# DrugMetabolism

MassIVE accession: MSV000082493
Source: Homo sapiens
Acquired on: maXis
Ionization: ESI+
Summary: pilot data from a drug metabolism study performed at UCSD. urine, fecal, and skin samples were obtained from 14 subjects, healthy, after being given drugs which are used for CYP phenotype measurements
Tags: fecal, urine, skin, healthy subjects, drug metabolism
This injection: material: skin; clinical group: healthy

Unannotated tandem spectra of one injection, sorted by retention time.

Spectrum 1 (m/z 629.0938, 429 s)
ms2 = [(117.088, 0.08), (157.077, 0.05), (157.125, 0.06), (194.111, 0.05), (203.093, 0.07), (232.117, 0.05), (249.060, 0.05), (262.132, 0.05), (291.153, 0.06), (409.271, 0.07), (563.381, 0.05), (621.413, 0.06), (622.422, 0.05), (629.093, 1.00)]

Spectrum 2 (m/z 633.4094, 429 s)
ms2 = [(99.075, 0.17), (159.136, 0.16), (174.067, 0.18), (175.070, 0.18), (175.127, 0.15), (186.123, 0.19), (251.067, 0.13), (261.133, 0.14), (291.158, 0.13), (319.178, 0.16), (621.432, 0.16), (629.767, 0.30), (630.100, 0.35), (633.412, 1.00)]

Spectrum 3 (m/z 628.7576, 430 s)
ms2 = [(117.090, 0.09), (155.076, 0.06), (186.124, 0.05), (193.772, 0.12), (213.124, 0.07), (232.113, 0.07), (233.180, 0.06), (247.827, 0.07), (261.136, 0.13), (290.159, 0.06), (358.202, 0.06), (409.270, 0.05), (621.425, 0.05), (628.760, 1.00)]

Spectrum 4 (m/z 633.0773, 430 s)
ms2 = [(108.082, 0.32), (174.071, 0.19), (191.025, 0.16), (213.105, 0.19), (249.064, 0.28), (290.151, 0.26), (389.252, 0.25), (447.296, 0.19), (621.415, 0.21), (629.093, 0.38), (629.434, 1.00), (629.762, 1.00), (630.100, 0.25), (633.071, 0.78)]

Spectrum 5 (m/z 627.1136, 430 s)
ms2 = [(117.086, 0.07), (175.130, 0.09), (232.109, 0.06), (233.113, 0.07), (233.174, 0.07), (261.133, 0.14), (290.157, 0.09), (291.159, 0.07), (325.228, 0.07), (357.198, 0.06), (386.222, 0.07), (623.035, 0.22), (624.034, 1.00), (625.507, 0.07)]

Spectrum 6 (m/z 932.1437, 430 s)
ms2 = [(117.087, 0.02), (273.185, 0.02), (447.294, 0.01), (505.344, 0.01), (563.379, 0.02), (621.409, 0.01), (679.459, 0.02), (737.502, 0.02), (795.547, 0.02), (853.584, 0.02), (929.166, 0.12), (929.663, 0.13), (930.171, 0.08), (932.143, 1.00)]

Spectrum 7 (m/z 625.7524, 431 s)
ms2 = [(331.953, 0.02), (393.971, 0.03), (455.988, 0.03), (475.992, 0.02), (477.991, 0.04), (540.005, 0.09), (541.008, 0.03), (558.019, 0.03), (622.029, 1.00), (623.032, 0.76), (624.033, 0.14)]

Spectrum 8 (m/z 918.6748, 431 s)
ms2 = [(117.089, 0.82), (157.120, 0.88), (175.133, 0.75), (186.124, 0.71), (244.165, 0.67), (273.187, 1.00), (302.211, 0.66), (331.228, 0.63), (447.291, 0.72), (505.335, 0.83), (621.418, 0.82), (679.463, 0.93), (737.503, 0.82), (795.546, 0.70)]

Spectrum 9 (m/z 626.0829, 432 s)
ms2 = [(541.006, 0.03), (622.029, 0.19), (623.032, 1.00), (624.035, 0.21)]

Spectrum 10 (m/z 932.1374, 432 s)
ms2 = [(99.074, 0.01), (157.119, 0.02), (186.124, 0.02), (302.202, 0.01), (447.288, 0.02), (563.379, 0.02), (621.414, 0.02), (679.464, 0.03), (737.492, 0.02), (795.538, 0.02), (929.165, 0.10), (929.669, 0.11), (930.164, 0.06), (932.144, 1.00)]

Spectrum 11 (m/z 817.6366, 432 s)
ms2 = [(101.094, 0.05), (157.122, 0.05), (166.126, 0.05), (244.167, 0.04), (302.209, 0.05), (305.869, 0.05), (313.309, 0.05), (323.902, 0.04), (337.114, 0.04), (349.263, 0.05), (409.267, 0.05), (516.345, 0.05), (815.636, 0.04), (817.637, 1.00)]

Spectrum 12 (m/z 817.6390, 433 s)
ms2 = [(101.094, 0.05), (108.085, 0.05), (175.130, 0.07), (291.210, 0.03), (397.190, 0.03), (467.820, 0.02), (551.497, 0.02), (554.382, 0.03), (585.349, 0.03), (640.510, 0.03), (654.591, 0.03), (813.706, 0.03), (815.614, 0.08), (817.634, 1.00)]

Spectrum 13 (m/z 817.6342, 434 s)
ms2 = [(99.077, 0.03), (117.091, 0.05), (155.076, 0.03), (157.105, 0.03), (175.128, 0.07), (224.172, 0.05), (338.120, 0.04), (357.203, 0.03), (365.340, 0.04), (406.937, 0.04), (579.368, 0.04), (640.432, 0.05), (814.211, 0.04), (817.638, 1.00)]

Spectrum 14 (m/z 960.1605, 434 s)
ms2 = [(233.174, 0.10), (235.163, 0.11), (261.118, 0.10), (272.178, 0.11), (273.701, 0.17), (301.193, 0.14), (331.220, 0.20), (332.230, 0.11), (621.425, 0.14), (675.056, 0.12), (957.183, 0.17), (957.673, 0.13), (958.189, 0.41), (960.159, 1.00)]

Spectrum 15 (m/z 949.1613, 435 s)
ms2 = [(175.132, 0.33), (235.158, 0.26), (244.167, 0.39), (273.190, 0.24), (302.208, 0.26), (331.229, 0.22), (389.275, 0.53), (563.388, 0.32), (851.568, 0.23), (920.658, 0.22), (945.633, 0.90), (946.135, 0.75), (946.645, 1.00), (947.134, 0.39)]

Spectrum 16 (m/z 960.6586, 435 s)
ms2 = [(267.073, 0.08), (273.038, 0.06), (343.765, 0.08), (406.801, 0.06), (445.272, 0.08), (517.107, 0.06), (631.007, 0.06), (878.014, 0.08), (921.702, 0.06), (957.200, 0.10), (957.689, 0.08), (958.164, 0.13), (958.685, 0.14), (960.658, 1.00)]

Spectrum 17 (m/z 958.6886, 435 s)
ms2 = [(99.077, 0.82), (137.106, 0.38), (291.213, 0.47), (291.718, 0.42), (302.708, 0.46), (319.176, 0.45), (330.215, 0.41), (389.260, 0.42), (403.710, 0.47), (420.302, 0.45), (507.216, 0.40), (853.568, 0.50), (957.170, 0.72), (958.682, 1.00)]

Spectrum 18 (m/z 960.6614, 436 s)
ms2 = [(87.040, 0.05), (115.072, 0.07), (233.187, 0.07), (281.178, 0.06), (360.248, 0.07), (505.328, 0.05), (621.413, 0.06), (737.520, 0.06), (795.540, 0.06), (957.182, 0.10), (957.666, 0.05), (958.180, 0.12), (958.673, 0.17), (960.661, 1.00)]

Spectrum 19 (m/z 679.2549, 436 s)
ms2 = [(337.105, 0.45), (338.105, 0.11), (365.136, 1.00), (366.138, 0.31), (367.142, 0.06)]

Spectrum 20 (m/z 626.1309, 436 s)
ms2 = [(108.084, 0.02), (117.088, 0.03), (539.998, 0.02), (541.016, 0.04), (622.028, 0.15), (623.032, 1.00), (624.037, 0.18)]

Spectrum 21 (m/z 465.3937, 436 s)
ms2 = [(121.101, 0.06), (157.125, 0.07), (163.075, 0.06), (171.143, 0.05), (223.062, 0.06), (337.148, 0.06), (373.192, 0.06), (425.069, 0.06), (440.320, 0.07), (440.821, 0.11), (444.283, 0.06), (463.304, 0.09), (463.353, 0.06), (465.394, 1.00)]

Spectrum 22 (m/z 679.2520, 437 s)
ms2 = [(337.105, 0.50), (338.105, 0.13), (339.105, 0.03), (365.137, 1.00), (366.137, 0.21), (367.141, 0.05)]

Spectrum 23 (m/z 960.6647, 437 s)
ms2 = [(99.073, 0.05), (117.089, 0.06), (175.130, 0.07), (302.210, 0.04), (447.294, 0.08), (563.378, 0.04), (614.400, 0.04), (621.435, 0.05), (737.487, 0.05), (909.464, 0.04), (957.178, 0.07), (958.169, 0.14), (958.687, 0.18), (960.661, 1.00)]

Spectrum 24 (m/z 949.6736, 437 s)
ms2 = [(99.077, 0.39), (101.091, 0.23), (175.130, 0.49), (214.136, 0.24), (235.155, 0.22), (273.184, 0.48), (331.226, 0.25), (621.419, 0.24), (735.478, 0.25), (737.504, 0.30), (945.640, 1.00), (946.140, 0.94), (946.637, 0.49), (947.154, 0.43)]

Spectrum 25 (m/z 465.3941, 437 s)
ms2 = [(125.129, 0.06), (167.176, 0.05), (171.127, 0.06), (217.081, 0.05), (250.916, 0.05), (269.010, 0.05), (348.965, 0.06), (428.288, 0.06), (440.322, 0.05), (440.813, 0.11), (441.313, 0.08), (451.820, 0.09), (452.323, 0.06), (465.388, 1.00)]

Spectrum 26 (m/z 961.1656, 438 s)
ms2 = [(159.111, 0.04), (175.131, 0.07), (331.222, 0.05), (564.387, 0.05), (642.471, 0.04), (737.513, 0.05), (795.535, 0.05), (934.664, 0.04), (957.688, 0.04), (958.188, 0.11), (958.617, 0.05), (958.679, 0.07), (959.657, 0.30), (961.164, 1.00)]

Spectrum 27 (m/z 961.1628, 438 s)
ms2 = [(87.040, 0.03), (99.077, 0.03), (175.131, 0.03), (215.145, 0.04), (221.126, 0.03), (390.247, 0.03), (621.412, 0.04), (737.513, 0.03), (852.920, 0.03), (853.587, 0.03), (958.198, 0.09), (958.704, 0.06), (959.657, 0.23), (961.165, 1.00)]

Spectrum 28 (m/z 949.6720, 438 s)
ms2 = [(101.093, 0.28), (117.089, 0.38), (157.121, 0.42), (175.131, 0.30), (215.146, 0.32), (273.182, 0.44), (302.207, 0.31), (621.420, 0.44), (679.466, 0.41), (795.539, 0.32), (945.645, 0.94), (946.138, 1.00), (946.646, 0.82), (947.149, 0.59)]

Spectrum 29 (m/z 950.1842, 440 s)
ms2 = [(99.076, 0.70), (117.089, 0.77), (186.124, 0.61), (215.144, 0.52), (244.162, 0.53), (273.185, 1.00), (389.254, 0.63), (505.336, 0.85), (621.425, 0.67), (679.462, 0.61), (737.505, 0.69), (853.579, 0.65), (946.140, 0.59), (946.642, 0.53)]

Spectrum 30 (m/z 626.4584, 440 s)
ms2 = [(99.080, 0.05), (108.082, 0.06), (117.087, 0.11), (166.127, 0.03), (175.133, 0.07), (233.176, 0.08), (245.936, 0.04), (290.932, 0.04), (476.995, 0.04), (541.006, 0.07), (542.011, 0.04), (622.021, 0.04), (623.032, 1.00), (624.034, 0.29)]
